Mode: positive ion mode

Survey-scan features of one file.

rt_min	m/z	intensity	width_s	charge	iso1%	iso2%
15.77	366.312	8.8e1	15	-	-	-
15.77	567.457	7.1e1	3	-	-	-
15.77	483.373	7.1e1	6	-	-	-
15.77	610.629	7.0e1	3	-	-	-
15.77	284.907	6.9e1	7	-	-	-
15.77	674.650	6.0e1	6	-	-	-
15.77	432.338	4.2e1	8	-	-	-
15.77	542.565	4.1e1	6	-	-	-
15.78	517.434	1.7e2	12	-	-	-
15.78	530.451	1.4e2	29	-	-	-
15.78	488.401	9.5e1	11	-	-	-
15.78	643.545	8.4e1	5	-	-	-
15.78	654.586	6.8e1	5	-	-	-
15.78	434.360	6.1e1	6	-	-	-
15.78	703.546	5.9e1	3	-	-	-
15.78	273.168	5.4e1	4	-	-	-
15.78	444.343	4.9e1	4	-	-	-
15.79	566.551	1.7e2	11	-	-	-
15.79	464.407	1.1e2	6	-	-	-
15.79	659.512	8.3e1	4	-	-	-
15.79	669.566	6.2e1	4	-	-	-
15.80	493.442	1.6e2	3	-	-	-
15.80	546.489	1.6e2	46	-	-	-
15.80	557.459	1.3e2	6	-	-	-
15.80	628.538	1.3e2	9	-	-	-
15.80	544.469	1.1e2	30	-	-	-
15.80	616.473	1.1e2	4	-	-	-
15.80	636.627	1.0e2	13	-	-	-
15.80	568.462	9.3e1	9	-	-	-
15.80	624.632	8.3e1	8	1	53	-
15.80	391.286	8.1e1	2	-	-	-
15.80	351.271	7.0e1	5	-	-	-
15.80	514.421	6.8e1	10	-	-	-
15.80	678.666	6.1e1	3	-	-	-
15.80	597.611	4.3e1	6	-	-	-
15.80	392.300	4.0e1	4	-	-	-
15.80	687.190	3.3e1	4	-	-	-
15.80	451.389	1.5e2	37	-	-	-
15.80	615.512	1.5e2	4	-	-	-
15.80	525.505	1.5e2	17	-	-	-
15.80	473.372	1.5e2	42	-	-	-
15.80	556.450	1.4e2	7	-	-	-
15.80	452.395	1.3e2	8	-	-	-
15.80	540.542	1.3e2	10	-	-	-
15.80	511.493	1.1e2	11	-	-	-
15.80	579.549	1.1e2	7	-	-	-
15.80	634.619	1.1e2	4	-	-	-
15.80	662.635	8.4e1	5	-	-	-
15.80	431.327	6.8e1	9	-	-	-
15.80	371.271	6.3e1	6	-	-	-
15.80	291.250	5.1e1	9	-	-	-
15.80	711.592	4.7e1	6	-	-	-
15.80	336.286	4.6e1	8	-	-	-
15.80	500.511	4.1e1	4	-	-	-
15.81	577.522	1.5e2	5	-	-	-
15.81	480.439	1.5e2	26	-	-	-
15.81	490.420	1.2e2	11	-	-	-
15.81	582.572	1.1e2	7	-	-	-
15.81	657.553	9.5e1	8	-	-	-
15.81	380.324	7.0e1	16	-	-	-
15.81	460.368	6.5e1	16	-	-	-
15.81	149.950	3.6e1	3	-	-	-
15.82	485.384	1.6e2	4	-	-	-
15.82	602.546	1.5e2	4	-	-	-
15.82	466.411	1.4e2	12	-	-	-
15.82	618.579	1.3e2	3	-	-	-
15.82	558.489	1.2e2	36	-	-	-
15.82	541.441	1.1e2	8	-	-	-
15.82	457.346	1.1e2	17	-	-	-
15.82	223.988	6.6e1	18	-	-	-
15.82	472.369	5.3e1	7	-	-	-
15.82	399.242	4.2e1	5	-	-	-
15.83	423.354	1.7e2	18	-	-	-
15.83	485.377	1.5e2	20	-	-	-
15.83	509.475	1.5e2	4	-	-	-
15.83	467.420	1.4e2	15	-	-	-
15.83	518.455	1.3e2	15	-	-	-
15.83	448.370	8.2e1	23	-	-	-
15.83	664.672	6.8e1	6	-	-	-
15.83	674.637	6.8e1	4	-	-	-
15.83	653.539	6.7e1	5	-	-	-
15.84	580.561	1.7e2	6	-	-	-
15.84	599.501	1.4e2	17	-	-	-
15.84	568.566	1.2e2	2	-	-	-
15.84	497.471	1.0e2	8	-	-	-
15.84	595.490	9.4e1	11	-	-	-
15.84	639.533	8.7e1	7	-	-	-
15.84	652.652	6.7e1	3	-	-	-
15.84	500.388	6.5e1	4	-	-	-
15.84	353.284	6.3e1	4	-	-	-
15.84	355.294	5.6e1	5	-	-	-
15.84	367.306	5.4e1	3	-	-	-
15.84	704.689	4.6e1	9	-	-	-
15.85	601.514	1.4e2	3	-	-	-
15.85	438.381	1.3e2	13	-	-	-
15.85	498.492	1.2e2	14	-	-	-
15.85	627.522	1.2e2	12	-	-	-
15.85	502.410	1.0e2	7	-	-	-
15.85	553.445	9.3e1	4	-	-	-
15.85	596.506	8.8e1	14	-	-	-
15.85	397.339	8.0e1	11	-	-	-
15.85	640.559	7.7e1	8	-	-	-
15.85	747.570	6.4e1	4	-	-	-
15.85	527.529	5.1e1	10	-	-	-
15.85	721.577	5.0e1	5	-	-	-
15.85	590.548	1.8e2	23	-	-	-
15.85	406.927	1.4e2	7	-	-	-
15.85	553.542	1.3e2	7	-	-	-
15.85	670.574	1.3e2	5	-	-	-
15.85	474.382	9.3e1	11	-	-	-
15.85	497.386	8.5e1	4	-	-	-
15.85	673.560	7.7e1	5	-	-	-
15.85	375.266	5.8e1	8	-	-	-
15.85	761.568	4.5e1	3	-	-	-
15.85	103.957	3.8e1	12	-	-	-
15.86	481.438	1.6e2	28	-	-	-
15.86	408.925	1.5e2	7	-	-	-
15.86	575.512	1.4e2	9	-	-	-
15.86	629.518	1.2e2	5	-	-	-
15.86	464.399	1.1e2	14	-	-	-
15.86	646.610	1.1e2	12	-	-	-
15.86	409.348	1.0e2	5	-	-	-
15.86	427.382	9.5e1	7	-	-	-
15.86	357.257	9.0e1	30	-	-	-
15.86	654.560	8.5e1	7	-	-	-
15.86	408.351	8.0e1	18	-	-	-
15.86	341.281	6.1e1	31	-	-	-
15.86	790.595	6.0e1	6	-	-	-
15.86	674.495	5.7e1	5	-	-	-
15.86	354.193	4.5e1	4	-	-	-
15.86	686.186	3.5e1	6	-	-	-
15.86	100.012	3.4e1	4	-	-	-
15.87	658.520	1.8e2	5	-	-	-
15.87	531.450	1.7e2	15	-	-	-
15.87	547.487	1.6e2	5	-	-	-
15.87	499.399	1.5e2	5	-	-	-
15.87	577.531	1.4e2	6	-	-	-
15.87	597.495	1.1e2	9	-	-	-
15.87	455.411	1.1e2	5	-	-	-
15.87	746.565	9.6e1	11	-	-	-
15.87	410.924	8.6e1	5	-	-	-
15.87	431.333	8.2e1	12	-	-	-
15.87	653.553	7.6e1	5	-	-	-
15.87	669.568	7.5e1	4	-	-	-
15.87	389.278	5.5e1	15	-	-	-
15.87	681.544	5.5e1	3	-	-	-
15.87	666.684	5.4e1	4	-	-	-
15.87	339.270	4.6e1	9	-	-	-
15.87	395.340	4.4e1	6	-	-	-
15.87	327.262	3.2e1	2	-	-	-
15.88	559.477	1.7e2	26	-	-	-
15.88	504.434	1.4e2	38	-	-	-
15.88	433.350	1.4e2	4	-	-	-
15.88	555.456	1.3e2	6	-	-	-
15.88	497.464	1.1e2	9	-	-	-
15.88	616.463	1.1e2	11	-	-	-
15.88	582.585	1.0e2	13	-	-	-
15.88	611.523	1.0e2	4	-	-	-
15.88	419.329	9.6e1	32	-	-	-
15.88	363.275	9.3e1	14	-	-	-
15.88	284.913	5.4e1	6	-	-	-
15.88	569.581	4.9e1	6	-	-	-
15.88	528.550	4.7e1	6	-	-	-
15.88	735.563	4.6e1	7	-	-	-
15.88	217.106	4.6e1	21	-	-	-
15.88	716.708	4.3e1	6	-	-	-
15.89	560.501	1.6e2	7	-	-	-
15.89	433.346	1.5e2	53	-	-	-
15.89	622.617	1.2e2	14	-	-	-
15.89	422.362	9.6e1	11	-	-	-
15.89	407.331	7.5e1	16	-	-	-
15.89	410.929	6.8e1	4	-	-	-
15.89	456.444	6.2e1	7	-	-	-
15.89	583.601	5.0e1	4	-	-	-
15.89	145.956	4.9e1	26	-	-	-
15.89	405.324	4.9e1	6	-	-	-
15.89	409.924	4.0e1	4	-	-	-
15.90	592.560	1.7e2	13	-	-	-
15.90	437.376	1.5e2	28	-	-	-
15.90	421.346	1.5e2	86	-	-	-
15.90	594.581	1.5e2	24	-	-	-
15.90	498.391	1.1e2	8	-	-	-
15.90	502.417	1.0e2	6	-	-	-
15.90	469.434	9.6e1	9	-	-	-
15.90	486.386	8.6e1	6	-	-	-
15.90	683.573	8.0e1	7	-	-	-
15.90	690.682	6.2e1	10	-	-	-
15.90	472.368	5.4e1	7	-	-	-
15.90	751.516	4.3e1	5	-	-	-
15.90	738.617	4.1e1	4	-	-	-
15.91	632.592	1.2e2	17	-	-	-
15.91	498.500	8.6e1	7	-	-	-
15.91	415.302	6.9e1	15	-	-	-
15.91	375.272	6.1e1	9	-	-	-
15.91	282.279	3.7e1	5	-	-	-
15.91	639.658	3.5e1	5	-	-	-
15.91	500.515	3.5e1	2	-	-	-
15.91	584.489	1.2e2	6	-	-	-
15.91	648.632	1.0e2	10	-	-	-
15.91	655.541	9.5e1	9	-	-	-
15.91	426.378	7.0e1	11	-	-	-
15.91	732.549	4.7e1	5	-	-	-
15.92	542.440	1.7e2	15	-	-	-
15.92	499.392	1.6e2	6	-	-	-
15.92	618.579	1.5e2	9	-	-	-
15.92	588.536	1.4e2	22	-	-	-
15.92	599.510	1.4e2	6	-	-	-
15.92	512.511	1.2e2	9	-	-	-
15.92	671.561	9.8e1	23	-	-	-
15.92	650.635	8.8e1	3	-	-	-
15.92	676.659	6.6e1	5	-	-	-
15.93	608.603	1.2e2	5	-	-	-
15.93	613.523	1.1e2	6	-	-	-
15.93	651.559	8.4e1	6	-	-	-
15.93	638.646	7.2e1	13	-	-	-
15.93	697.584	7.0e1	4	-	-	-
15.93	669.533	6.7e1	4	-	-	-
15.93	499.497	4.4e1	5	-	-	-
15.94	575.493	1.8e2	7	-	-	-
15.94	509.467	1.7e2	71	-	-	-
15.94	655.554	8.6e1	8	-	-	-
15.94	102.090	6.3e1	11	-	-	-
15.94	747.578	5.7e1	5	-	-	-
15.95	559.477	1.7e2	7	-	-	-
15.95	494.459	1.6e2	59	-	-	-
15.95	450.387	1.2e2	43	-	-	-
15.95	540.431	8.8e1	5	-	-	-
15.95	712.620	7.2e1	4	-	-	-
15.95	354.285	6.3e1	18	-	-	-
15.95	661.628	5.9e1	6	-	-	-
15.95	394.345	5.7e1	3	-	-	-
15.95	352.299	3.8e1	3	-	-	-
15.96	585.485	1.4e2	3	-	-	-
15.96	512.407	1.2e2	14	-	-	-
15.96	568.575	1.2e2	16	-	-	-
15.96	670.561	1.1e2	7	-	-	-
15.96	363.273	1.0e2	13	-	-	-
15.96	539.529	9.8e1	4	-	-	-
15.96	581.563	9.1e1	6	-	-	-
15.96	553.441	8.4e1	5	-	-	-
15.96	674.651	6.3e1	2	-	-	-
15.96	313.238	6.2e1	9	-	-	-
15.96	537.402	5.8e1	5	-	-	-
15.96	637.634	5.7e1	6	-	-	-
15.96	748.546	3.9e1	4	-	-	-
15.96	680.702	3.8e1	4	-	-	-
15.96	1118.414	3.7e1	3	-	-	-
15.96	513.413	1.6e2	13	-	-	-
15.96	438.382	1.3e2	6	-	-	-
15.96	622.607	1.2e2	8	-	-	-
15.96	490.417	1.2e2	8	-	-	-
15.96	616.568	1.1e2	5	-	-	-
15.96	662.648	9.6e1	4	-	-	-
15.96	610.521	8.3e1	4	-	-	-
15.96	143.960	7.3e1	18	-	-	-
15.96	413.372	6.4e1	17	-	-	-
15.96	484.488	6.0e1	6	-	-	-
15.96	387.275	6.0e1	5	-	-	-
15.96	444.336	5.1e1	9	-	-	-
15.96	514.521	5.0e1	5	-	-	-
15.96	392.307	4.8e1	4	-	-	-
15.96	724.648	4.2e1	3	-	-	-
15.96	791.597	3.6e1	5	-	-	-
15.97	556.458	1.6e2	13	-	-	-
15.97	620.593	1.5e2	13	-	-	-
15.97	492.433	1.3e2	6	-	-	-
15.97	483.446	1.2e2	5	-	-	-
15.97	452.392	1.2e2	7	-	-	-
15.97	425.366	1.2e2	4	-	-	-
15.97	497.473	1.1e2	7	-	-	-
15.97	357.261	9.9e1	5	-	-	-
15.97	664.661	7.9e1	5	-	-	-
15.97	554.446	7.7e1	6	-	-	-
15.97	652.562	6.6e1	6	-	-	-
15.97	351.263	5.4e1	4	-	-	-
15.97	742.606	5.0e1	6	-	-	-
15.97	692.689	4.9e1	7	-	-	-
15.97	610.182	4.3e1	3	-	-	-
15.97	588.415	4.0e1	4	-	-	-
15.98	449.373	1.7e2	4	-	-	-
15.98	495.456	1.6e2	21	-	-	-
15.98	634.606	1.3e2	5	-	-	-
15.98	636.620	1.1e2	2	-	-	-
15.98	644.496	7.3e1	8	-	-	-
15.98	533.368	6.0e1	3	-	-	-
15.98	513.520	4.9e1	8	-	-	-
15.98	284.910	4.8e1	4	-	-	-
15.98	432.339	3.7e1	4	-	-	-
15.99	574.519	1.7e2	8	-	-	-
15.99	592.568	1.7e2	12	-	-	-
15.99	439.385	1.3e2	35	-	-	-
15.99	608.593	1.3e2	4	-	-	-
15.99	478.419	1.3e2	14	-	-	-
15.99	455.417	1.2e2	4	-	-	-
15.99	652.661	6.1e1	5	-	-	-
15.99	458.366	5.7e1	4	-	-	-
15.99	217.102	5.1e1	9	-	-	-
15.99	420.347	4.7e1	9	-	-	-
15.99	760.589	4.6e1	10	-	-	-
16.00	596.598	1.0e2	8	-	-	-
16.00	567.550	9.9e1	4	-	-	-
16.00	630.578	9.7e1	6	-	-	-
16.00	462.389	9.3e1	15	-	-	-
16.00	610.617	8.6e1	3	-	-	-
16.01	520.470	1.7e2	14	-	-	-
16.01	540.542	1.4e2	11	-	-	-
16.01	452.399	1.3e2	11	-	-	-
16.01	427.380	9.7e1	5	-	-	-
16.01	669.566	9.3e1	5	-	-	-
16.01	380.320	7.6e1	8	-	-	-
16.01	442.417	6.3e1	12	-	-	-
16.01	728.592	6.1e1	5	-	-	-
16.01	694.702	4.1e1	5	-	-	-
16.01	381.319	3.8e1	5	-	-	-
16.02	604.563	1.7e2	11	-	-	-
16.02	631.532	1.3e2	8	-	-	-
16.02	471.364	1.0e2	16	-	-	-
16.02	481.338	4.8e1	3	-	-	-
16.02	834.628	3.8e1	3	-	-	-
16.02	284.907	3.4e1	9	-	-	-
16.02	586.491	1.6e2	9	-	-	-
16.02	285.300	7.5e1	4	-	-	-
16.02	790.583	6.9e1	13	-	-	-
16.02	690.664	6.3e1	3	-	-	-
16.02	583.591	4.9e1	5	-	-	-
16.02	514.535	4.7e1	4	-	-	-
16.02	385.344	3.5e1	4	-	-	-
16.03	554.551	1.6e2	45	-	-	-
16.03	585.493	1.4e2	19	-	-	-
16.03	670.571	1.2e2	6	-	-	-
16.03	558.487	1.1e2	10	-	-	-
16.03	639.542	9.3e1	5	-	-	-
16.03	703.550	8.9e1	5	-	-	-
16.03	470.447	8.7e1	10	-	-	-
16.03	711.593	6.7e1	5	-	-	-
16.03	426.393	6.5e1	3	-	-	-
16.03	456.433	6.4e1	8	-	-	-
16.03	336.288	5.0e1	3	-	-	-
16.03	406.336	3.4e1	4	-	-	-
16.04	526.427	1.7e2	23	-	-	-
16.04	551.518	1.5e2	8	-	-	-
16.04	628.537	1.4e2	7	-	-	-
16.04	544.467	1.3e2	7	-	-	-
16.04	627.518	1.1e2	4	-	-	-
16.04	511.399	1.0e2	8	-	-	-
16.04	685.572	9.5e1	10	-	-	-
16.04	540.440	8.6e1	5	-	-	-
16.04	514.416	7.9e1	17	-	-	-
16.04	353.287	7.9e1	19	-	-	-
16.04	744.576	6.0e1	15	-	-	-
16.05	577.519	1.7e2	6	-	-	-
16.05	612.521	1.3e2	10	-	-	-
16.05	490.410	1.1e2	7	-	-	-
16.05	474.382	7.5e1	5	-	-	-
16.05	273.164	7.1e1	17	-	-	-
16.05	351.270	5.9e1	6	-	-	-
16.05	383.321	4.8e1	6	-	-	-
16.05	387.266	4.2e1	18	-	-	-
16.06	561.485	1.7e2	5	-	-	-
16.06	424.362	1.5e2	43	-	-	-
16.06	560.495	1.5e2	16	-	-	-
16.06	494.448	1.4e2	37	-	-	-
16.06	553.431	1.4e2	4	-	-	-
16.06	632.590	1.2e2	5	-	-	-
16.06	488.397	1.1e2	33	-	-	-
16.06	660.618	1.1e2	4	-	-	-
16.06	746.561	9.9e1	13	-	-	-
16.06	583.481	9.8e1	10	-	-	-
16.06	462.381	9.2e1	5	-	-	-
16.06	460.365	8.2e1	19	-	-	-
16.06	716.552	5.9e1	7	-	-	-
16.06	555.566	5.6e1	10	-	-	-
16.06	403.297	4.3e1	13	-	-	-
16.07	485.381	1.7e2	12	1	48	-
16.07	527.430	1.7e2	38	-	-	-
16.07	541.446	1.5e2	9	-	-	-
16.07	539.520	1.4e2	7	-	-	-
16.07	667.559	8.2e1	9	-	-	-
16.07	355.289	6.2e1	13	-	-	-
16.07	516.429	1.1e2	8	-	-	-
16.07	699.585	9.7e1	15	-	-	-
16.07	610.518	9.4e1	5	-	-	-
16.07	446.345	9.2e1	12	-	-	-
16.07	553.543	9.0e1	5	-	-	-
16.07	514.426	7.7e1	5	-	-	-
16.07	682.445	5.7e1	7	-	-	-
16.07	760.580	5.3e1	6	-	-	-
16.07	458.350	4.8e1	4	-	-	-
16.07	754.669	4.4e1	4	-	-	-
16.07	387.272	4.1e1	5	-	-	-
16.08	545.466	1.8e2	18	-	-	-
16.08	546.480	1.7e2	19	-	-	-
16.08	559.481	1.5e2	3	-	-	-
16.08	601.516	1.5e2	6	-	-	-
16.08	518.447	1.4e2	16	-	-	-
16.08	471.358	1.0e2	9	-	-	-
16.08	365.285	9.2e1	34	-	-	-
16.08	668.583	8.8e1	3	-	-	-
16.08	714.611	8.5e1	7	-	-	-
16.08	420.347	5.6e1	9	-	-	-
